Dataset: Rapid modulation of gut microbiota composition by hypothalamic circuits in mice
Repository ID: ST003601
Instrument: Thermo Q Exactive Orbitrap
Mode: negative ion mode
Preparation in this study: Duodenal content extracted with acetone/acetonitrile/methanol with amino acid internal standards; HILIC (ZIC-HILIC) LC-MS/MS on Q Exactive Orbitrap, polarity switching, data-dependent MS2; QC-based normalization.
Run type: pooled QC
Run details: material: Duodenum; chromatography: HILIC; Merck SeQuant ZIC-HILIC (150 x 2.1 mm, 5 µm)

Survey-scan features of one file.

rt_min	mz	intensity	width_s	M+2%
4.00	366.985	1.1e5	219	-
4.00	349.151	1.0e5	16	-
4.00	543.279	7.5e4	13	-
4.00	498.589	5.9e4	36	-
4.00	313.086	5.5e4	19	-
4.00	373.151	4.2e4	13	-
4.00	134.051	3.3e4	13	-
4.00	530.287	3.3e4	29	-
4.06	194.998	2.4e5	16	-
4.06	499.331	1.4e5	36	-
4.06	507.222	1.1e5	16	-
4.06	249.055	9.8e4	13	-
4.06	479.149	9.6e4	19	-
4.06	306.102	9.5e4	23	-
4.06	201.023	8.0e4	13	-
4.06	498.000	4.6e4	26	-
4.06	79.956	3.3e4	65	-
4.06	70.948	2.8e4	33	-
4.11	80.966	7.3e4	13	-
4.11	179.036	5.4e4	46	-
4.11	389.146	4.7e4	13	-
4.17	484.274	2.5e5	33	-
4.17	176.057	1.6e5	16	-
4.17	329.031	1.6e5	20	-
4.17	337.039	7.2e4	16	-
4.17	331.027	4.6e4	36	-
4.17	90.987	2.9e4	23	-
4.22	209.067	1.5e5	23	-
4.22	394.154	1.4e5	16	-
4.22	494.311	1.1e5	26	-
4.22	322.133	3.6e4	16	-
4.22	245.114	3.3e4	16	-
4.28	226.003	2.3e5	16	-
4.28	128.070	1.6e5	16	-
4.28	373.173	9.2e4	16	-
4.28	334.097	6.7e4	33	-
4.28	128.321	4.6e4	13	-
4.28	182.967	3.1e4	16	-
4.28	797.537	3.0e4	33	-
4.33	163.008	2.2e5	13	-
4.33	173.058	1.0e5	23	-
4.39	259.093	2.3e5	20	-
4.39	716.382	1.3e5	16	-
4.39	221.013	1.0e5	23	-
4.39	208.029	9.7e4	23	-
4.39	527.267	6.6e4	20	-
4.39	478.212	5.9e4	16	-
4.39	91.017	3.6e4	55	-
4.39	161.011	2.5e4	42	-
4.44	217.083	9.0e5	16	-
4.44	103.005	5.1e5	46	-
4.44	182.983	3.7e5	29	-
4.44	218.067	3.7e5	16	-
4.44	556.332	3.0e5	16	-
4.44	329.103	2.4e5	23	-
4.44	528.263	2.1e5	19	-
4.44	302.066	1.9e5	13	-
4.44	280.078	1.7e5	16	-
4.44	253.060	1.5e5	16	-
4.44	511.255	1.1e5	23	-
4.44	439.161	1.1e5	23	-
4.44	769.506	1.0e5	29	-
4.44	261.109	7.0e4	16	-
4.44	521.238	5.6e4	13	-
4.44	182.922	5.3e4	65	-
4.50	68.995	8.4e5	16	-
4.50	135.039	4.3e5	13	26
4.50	771.521	1.0e5	16	-
4.50	371.194	9.5e4	16	-
4.50	186.078	7.9e4	26	-
4.50	195.993	7.4e4	13	-
4.50	376.144	5.8e4	26	-
4.50	112.992	5.4e4	29	-
4.50	223.047	4.4e4	23	-
4.50	210.045	4.4e4	13	-
4.50	375.276	2.8e4	23	-
4.55	745.504	7.5e5	23	-
4.55	773.537	5.3e5	19	-
4.55	173.006	3.3e5	16	-
4.55	241.058	3.3e5	16	-
4.55	288.120	3.2e5	16	-
4.55	775.551	2.5e5	23	15
4.55	282.066	2.3e5	16	-
4.55	330.024	1.8e5	53	-
4.55	270.145	1.8e5	16	-
4.55	198.027	1.2e5	16	-
4.55	324.097	1.1e5	19	-
4.55	251.060	9.4e4	19	-
4.55	306.122	8.6e4	16	-
4.55	158.992	5.6e4	36	-
4.55	335.135	4.9e4	29	-
4.55	143.036	4.7e4	49	-
4.55	561.276	4.4e4	23	-
4.55	378.196	4.2e4	16	-
4.55	453.287	3.6e4	65	-
4.55	365.049	3.5e4	13	-
4.55	542.314	3.1e4	16	-
4.60	180.982	4.6e5	23	-
4.60	71.014	3.0e5	13	-
4.60	182.998	2.9e5	43	-
4.60	337.039	2.8e5	29	-
4.60	229.006	2.1e5	101	-
4.60	156.031	1.7e5	16	-
4.60	289.015	1.5e5	43	-
4.60	761.538	7.7e4	16	-
4.60	351.116	7.6e4	23	-
4.60	401.146	7.5e4	19	-
4.60	203.020	6.5e4	19	-
4.60	422.153	5.7e4	19	-
4.60	387.130	5.5e4	26	-
4.60	191.003	5.0e4	23	-
4.60	129.032	2.7e4	33	-
4.66	296.081	4.1e5	16	-
4.66	150.036	2.0e5	43	-
4.66	263.038	1.7e5	20	-
4.66	278.986	1.4e5	20	-
4.66	241.047	1.1e5	16	-
4.66	308.081	1.1e5	29	-
4.66	226.036	9.5e4	13	-
4.66	290.081	9.4e4	19	-
4.66	229.010	8.8e4	85	-
4.66	385.209	8.1e4	13	-
4.66	493.142	6.4e4	13	-
4.66	396.091	5.5e4	20	-
4.66	163.016	5.1e4	43	-
4.66	191.057	5.0e4	46	-
4.66	721.504	4.4e4	13	-
4.66	487.237	4.2e4	26	-
4.66	173.047	3.8e4	16	-
4.66	154.027	2.3e4	23	-
4.71	131.036	7.6e5	26	-
4.71	255.072	6.3e5	16	-
4.71	119.036	5.2e5	43	-
4.71	239.078	4.7e5	20	-
4.71	113.026	3.1e5	20	-
4.71	533.165	2.5e5	20	-
4.71	350.128	2.2e5	39	-
4.71	228.983	2.0e5	242	-
4.71	347.135	1.6e5	20	-
4.71	182.047	1.5e5	46	-
4.71	90.980	1.4e5	65	-
4.71	276.989	1.4e5	16	-
4.71	183.005	1.3e5	72	-
4.71	186.042	1.2e5	26	-
4.71	101.025	1.1e5	33	-
4.71	329.082	1.1e5	33	-
4.71	132.032	1.0e5	23	-
4.71	84.010	9.2e4	43	-
4.71	240.065	8.9e4	13	-
4.71	263.058	7.9e4	13	-
4.71	499.273	6.9e4	20	-
4.71	191.995	6.5e4	117	-
4.71	197.056	6.4e4	26	-
4.71	183.055	6.4e4	228	-
4.71	114.021	6.3e4	46	-
4.71	430.194	5.5e4	13	-
4.71	109.042	5.4e4	66	-
4.71	210.041	4.3e4	26	-
4.71	85.005	4.2e4	59	-
4.71	229.087	4.0e4	144	-
4.71	162.032	3.1e4	56	-
4.76	291.083	5.4e5	17	-
4.76	83.026	2.8e5	46	-
4.76	245.078	2.2e5	17	-
4.76	228.985	2.0e5	33	-
4.76	168.016	1.8e5	26	-
4.76	163.062	1.8e5	26	-
4.76	265.082	1.2e5	13	-
4.76	204.088	1.0e5	30	-
4.76	165.032	8.7e4	69	-
4.76	507.223	7.9e4	26	-
4.76	69.009	6.9e4	30	-
4.76	249.061	6.0e4	30	-
4.76	137.000	6.0e4	59	-
4.76	170.055	5.4e4	20	-
4.76	430.208	5.0e4	13	-
4.76	136.893	4.6e4	17	-
4.76	338.055	4.5e4	33	-
4.76	152.000	4.4e4	91	-
4.82	250.068	4.3e5	20	-
4.82	281.055	2.7e5	13	-
4.82	130.931	1.3e5	56	-
4.82	118.905	8.2e4	49	-
4.82	140.997	7.3e4	26	-
4.82	153.021	5.9e4	13	-
4.82	166.052	5.0e4	39	-
4.82	88.005	4.5e4	88	-
4.82	178.027	3.6e4	75	-
4.88	259.022	5.8e5	20	38
4.88	207.052	4.1e5	20	-
4.88	99.010	3.6e5	43	-
4.88	223.050	3.2e5	13	-
4.88	157.028	2.6e5	13	-
4.88	241.012	2.5e5	26	-
4.88	286.041	2.2e5	30	-
4.88	167.057	1.4e5	13	-
4.88	236.060	1.3e5	20	-
4.88	211.047	1.3e5	33	-
4.88	332.146	1.2e5	17	-
4.88	702.367	1.2e5	17	-
4.88	283.052	1.1e5	13	-
4.88	177.041	9.7e4	36	-
4.88	225.046	9.7e4	13	-
4.88	82.946	8.5e4	26	-
4.88	417.199	8.5e4	20	-
4.88	368.123	8.1e4	13	-
4.88	187.027	7.8e4	33	-
4.88	145.063	7.3e4	39	-
4.88	247.040	7.1e4	29	-
4.88	140.011	6.6e4	65	-
4.88	380.175	5.4e4	39	-
4.88	63.993	5.3e4	40	-
4.88	325.184	5.2e4	82	-
4.88	224.057	5.1e4	17	-
4.88	238.021	5.1e4	23	-
4.88	205.072	5.0e4	23	-
4.88	88.989	4.9e4	17	-
4.88	164.995	4.5e4	26	-
4.88	403.197	4.1e4	33	-
4.88	190.019	4.1e4	29	-
4.88	134.977	4.0e4	36	-
4.88	483.223	4.0e4	20	-
4.88	154.016	3.0e4	20	-
4.88	232.963	3.0e4	20	-
4.93	128.934	9.1e5	49	-
4.93	132.993	8.5e5	130	-
4.93	155.000	6.9e5	39	-
4.93	570.311	5.7e5	23	-
4.93	134.866	5.7e5	23	-
4.93	169.052	4.8e5	43	-
4.93	175.026	4.4e5	43	-
4.93	245.114	3.9e5	17	-
4.93	231.932	3.6e5	26	-
4.93	136.864	3.1e5	23	-
4.93	440.170	2.8e5	13	-
4.93	245.984	2.6e5	46	-
4.93	237.025	2.5e5	46	-
4.93	143.000	2.5e5	33	-
4.93	411.108	2.4e5	13	-
4.93	297.046	2.4e5	30	-
4.93	556.332	2.4e5	20	-
4.93	96.010	2.2e5	46	-
4.93	359.157	2.0e5	17	-
4.93	111.010	1.9e5	62	-
4.93	530.279	1.8e5	23	-
4.93	201.054	1.7e5	13	-
4.93	738.509	1.5e5	23	-
4.93	467.189	1.5e5	17	-
4.93	122.977	1.5e5	33	-
4.93	191.020	1.4e5	33	-
4.93	236.005	1.3e5	20	-
4.93	442.166	1.3e5	13	-
4.93	208.986	1.3e5	27	-
4.93	211.002	1.2e5	26	-
4.93	145.015	1.2e5	36	-
4.93	199.038	1.1e5	23	-
4.93	161.047	1.1e5	59	-
4.93	204.070	1.1e5	23	-
4.93	100.005	1.1e5	33	-
4.93	268.031	1.1e5	30	-
4.93	395.134	1.1e5	17	-
4.93	153.024	9.9e4	13	-
4.93	392.175	9.7e4	20	-
4.93	243.992	9.5e4	26	-
4.93	211.029	9.4e4	33	-
4.93	243.009	9.3e4	36	-
4.93	166.016	9.2e4	53	-
4.93	189.041	9.2e4	23	-
4.93	72.993	9.1e4	49	-
4.93	139.005	9.0e4	49	-
4.93	80.966	8.9e4	27	-
4.93	116.908	8.6e4	39	-
4.93	107.025	8.4e4	39	-
4.93	156.006	8.4e4	23	-
4.93	185.014	8.1e4	17	-
4.93	363.130	8.1e4	17	-
4.93	138.021	7.7e4	43	-
4.93	196.977	7.6e4	27	-
4.93	218.013	7.6e4	33	-
4.93	403.184	7.4e4	30	-
4.93	740.523	7.1e4	20	-
4.93	265.148	7.0e4	56	-
4.93	308.110	6.6e4	13	-
4.93	160.898	6.4e4	33	-
4.93	162.840	6.4e4	13	-
4.93	125.001	6.1e4	52	-
4.93	162.895	6.0e4	46	-
4.93	525.270	5.8e4	33	-
4.93	138.972	5.8e4	39	-
4.93	311.168	5.7e4	75	-
4.93	112.983	5.7e4	69	-
4.93	211.083	5.6e4	13	-
4.93	122.001	5.3e4	124	-
4.93	160.063	5.0e4	49	-
4.93	339.200	4.9e4	36	-
4.93	158.011	4.9e4	20	-
4.93	305.013	4.8e4	36	-
4.93	192.068	4.8e4	39	-
4.93	152.987	4.7e4	26	-
4.93	140.987	4.5e4	17	-
4.93	213.000	4.4e4	53	-
4.93	161.011	4.4e4	36	-
4.93	419.192	4.3e4	13	-
4.93	128.011	4.0e4	30	-
4.93	304.050	3.8e4	52	-
4.93	139.016	3.5e4	23	-
4.93	309.174	3.2e4	33	-
4.99	291.099	9.0e5	17	-
4.99	375.132	2.9e5	17	-
4.99	255.088	2.0e5	17	-
4.99	85.030	1.5e5	65	-
4.99	159.031	1.4e5	20	-
4.99	113.001	1.1e5	59	-
4.99	183.001	1.0e5	46	-
4.99	239.060	1.0e5	17	-
4.99	392.139	9.9e4	23	-
4.99	327.076	9.7e4	13	-
4.99	140.037	8.2e4	59	-
4.99	577.160	6.8e4	20	-
4.99	329.073	6.5e4	33	-
4.99	202.073	6.0e4	26	-
4.99	318.963	5.4e4	36	-
4.99	89.028	4.6e4	23	-
4.99	115.922	4.6e4	46	-
4.99	120.903	2.7e4	23	-
5.04	68.996	9.0e5	46	-
5.04	756.342	3.8e5	17	-
5.04	539.181	1.8e5	17	-
5.04	225.008	1.8e5	33	-
5.04	110.026	1.0e5	23	-
5.04	255.010	9.7e4	46	-
5.04	742.361	7.0e4	13	-
5.04	330.131	6.3e4	26	-
5.04	244.986	4.3e4	166	-
5.04	228.052	4.1e4	30	-
5.04	107.995	3.8e4	26	-
5.04	134.037	2.9e4	27	-
5.10	151.021	6.0e5	16	-
5.10	257.053	5.9e5	16	-
5.10	333.094	4.0e5	17	-
5.10	357.055	3.4e5	13	-
5.10	390.098	3.0e5	17	-
5.10	187.004	2.7e5	16	-
5.10	200.057	1.7e5	13	-
5.10	151.017	1.4e5	13	-
5.10	373.003	1.3e5	13	-
5.10	189.001	9.9e4	16	-
5.10	241.058	7.0e4	13	-
5.10	175.014	6.4e4	53	-
5.10	144.068	6.4e4	56	-
5.10	72.268	6.3e4	13	-
5.10	714.510	5.6e4	30	-
5.10	126.954	5.4e4	16	-
5.10	122.026	4.2e4	62	-
5.10	228.902	3.9e4	134	-
5.10	221.002	3.9e4	53	-
5.15	664.303	2.7e5	16	-
5.15	197.032	2.7e5	16	-
5.15	91.990	1.8e5	10	-
5.15	377.084	1.6e5	13	-
5.15	108.022	1.3e5	13	-
5.15	362.103	1.1e5	20	-
5.15	298.062	1.1e5	16	-
5.15	158.047	1.0e5	23	-
5.15	126.032	8.0e4	36	-
5.15	244.059	7.3e4	16	-
5.15	269.066	4.7e4	13	-
5.15	280.966	4.4e4	13	-
5.15	650.325	4.2e4	13	-
5.15	74.038	3.8e4	13	-
5.15	180.034	3.0e4	59	-
5.15	91.021	2.8e4	29	-
5.21	514.300	7.2e5	23	-
5.21	151.019	2.1e5	16	-
5.21	151.076	8.1e4	16	-
5.21	88.005	4.3e4	19	-
5.21	173.047	3.6e4	23	-
5.26	155.047	7.9e4	13	-
5.26	112.991	6.6e4	95	-
5.26	187.099	3.8e4	42	-
5.26	188.011	3.3e4	23	-
5.32	182.983	4.0e5	43	-
5.32	133.020	1.1e5	29	-
5.32	236.053	8.1e4	13	-
5.32	437.268	4.5e4	19	-
5.32	152.000	3.6e4	78	-
5.37	163.062	3.0e5	16	-
5.37	91.028	1.4e5	46	-
5.37	447.134	5.8e4	23	-
5.37	391.155	3.5e4	16	-
5.42	134.866	3.5e5	26	-
5.42	239.997	8.2e4	46	-
5.42	707.317	5.6e4	39	-
5.42	134.896	4.6e4	26	-
5.42	138.861	4.4e4	23	-
5.42	121.031	4.3e4	19	-
5.42	453.286	2.1e4	16	-
5.48	86.000	8.7e5	29	-
5.48	145.015	7.4e5	16	-
5.48	230.998	3.7e5	82	-
